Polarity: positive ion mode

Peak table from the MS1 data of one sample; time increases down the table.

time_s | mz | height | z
941 | 610.610 | 5.6e1 | -
941 | 508.275 | 3.5e1 | -
941 | 621.614 | 3.3e1 | -
941 | 642.586 | 3.1e1 | -
941 | 505.262 | 3.0e1 | -
941 | 585.506 | 1.9e1 | -
941 | 608.613 | 6.3e1 | -
941 | 338.338 | 6.2e1 | -
941 | 624.638 | 5.6e1 | -
941 | 588.551 | 4.7e1 | -
941 | 556.586 | 3.1e1 | -
941 | 661.637 | 2.8e1 | -
941 | 911.525 | 2.3e1 | -
941 | 568.454 | 2.3e1 | -
942 | 636.647 | 6.1e1 | -
942 | 567.568 | 4.1e1 | -
942 | 243.888 | 3.9e1 | -
942 | 672.637 | 3.1e1 | -
942 | 663.660 | 2.8e1 | -
942 | 911.539 | 2.0e1 | -
942 | 728.708 | 1.9e1 | -
942 | 644.605 | 5.2e1 | -
942 | 215.125 | 2.4e1 | -
942 | 584.614 | 2.3e1 | -
943 | 524.515 | 6.0e1 | -
943 | 548.516 | 5.8e1 | -
943 | 577.551 | 3.7e1 | -
943 | 674.659 | 3.5e1 | -
943 | 637.631 | 3.5e1 | -
943 | 563.531 | 3.4e1 | -
943 | 575.529 | 3.2e1 | -
943 | 714.678 | 2.7e1 | -
943 | 598.621 | 2.7e1 | -
943 | 142.989 | 2.7e1 | -
943 | 618.593 | 6.7e1 | -
943 | 610.623 | 5.3e1 | -
943 | 624.630 | 5.0e1 | -
943 | 650.651 | 4.9e1 | -
943 | 688.667 | 3.5e1 | -
943 | 704.691 | 2.6e1 | -
943 | 657.603 | 2.3e1 | -
943 | 670.613 | 2.2e1 | -
943 | 102.126 | 1.9e1 | -
944 | 140.992 | 5.2e1 | -
944 | 574.524 | 4.9e1 | -
944 | 496.480 | 3.6e1 | -
944 | 666.686 | 3.5e1 | -
944 | 520.484 | 3.3e1 | -
944 | 583.600 | 2.6e1 | -
944 | 142.993 | 2.6e1 | -
944 | 441.295 | 2.4e1 | -
944 | 740.700 | 2.0e1 | -
944 | 619.440 | 1.9e1 | -
944 | 550.531 | 8.1e1 | -
944 | 599.404 | 4.4e1 | -
944 | 600.416 | 4.0e1 | 1
944 | 186.982 | 3.8e1 | -
944 | 573.401 | 3.8e1 | -
944 | 512.516 | 3.8e1 | -
944 | 471.254 | 3.4e1 | -
944 | 229.139 | 2.4e1 | -
944 | 712.670 | 2.1e1 | -
945 | 590.562 | 7.5e1 | -
945 | 536.516 | 7.1e1 | 1
945 | 576.547 | 7.0e1 | -
945 | 522.498 | 4.7e1 | -
945 | 482.464 | 2.6e1 | -
945 | 1167.664 | 2.1e1 | -
945 | 604.580 | 6.7e1 | -
945 | 540.547 | 5.8e1 | -
945 | 652.667 | 4.8e1 | -
945 | 633.600 | 4.0e1 | -
945 | 700.666 | 3.3e1 | -
945 | 531.268 | 2.2e1 | -
945 | 468.451 | 2.0e1 | -
945 | 500.517 | 2.0e1 | -
946 | 243.881 | 5.3e1 | -
946 | 593.574 | 4.9e1 | -
946 | 658.616 | 4.5e1 | -
946 | 551.535 | 4.3e1 | -
946 | 625.639 | 2.9e1 | -
946 | 383.282 | 2.8e1 | -
946 | 647.622 | 2.8e1 | -
946 | 558.503 | 2.6e1 | -
946 | 928.236 | 2.2e1 | -
946 | 354.195 | 7.1e1 | -
946 | 596.601 | 5.7e1 | -
946 | 607.588 | 4.8e1 | -
946 | 674.647 | 4.3e1 | -
946 | 621.609 | 3.4e1 | -
946 | 356.187 | 3.1e1 | -
946 | 629.578 | 3.0e1 | -
946 | 504.450 | 2.3e1 | -
946 | 716.702 | 2.2e1 | -
947 | 574.531 | 5.0e1 | -
947 | 975.562 | 4.9e1 | -
947 | 600.550 | 3.7e1 | -
947 | 615.552 | 2.9e1 | -
947 | 939.602 | 2.9e1 | -
947 | 505.249 | 2.2e1 | -
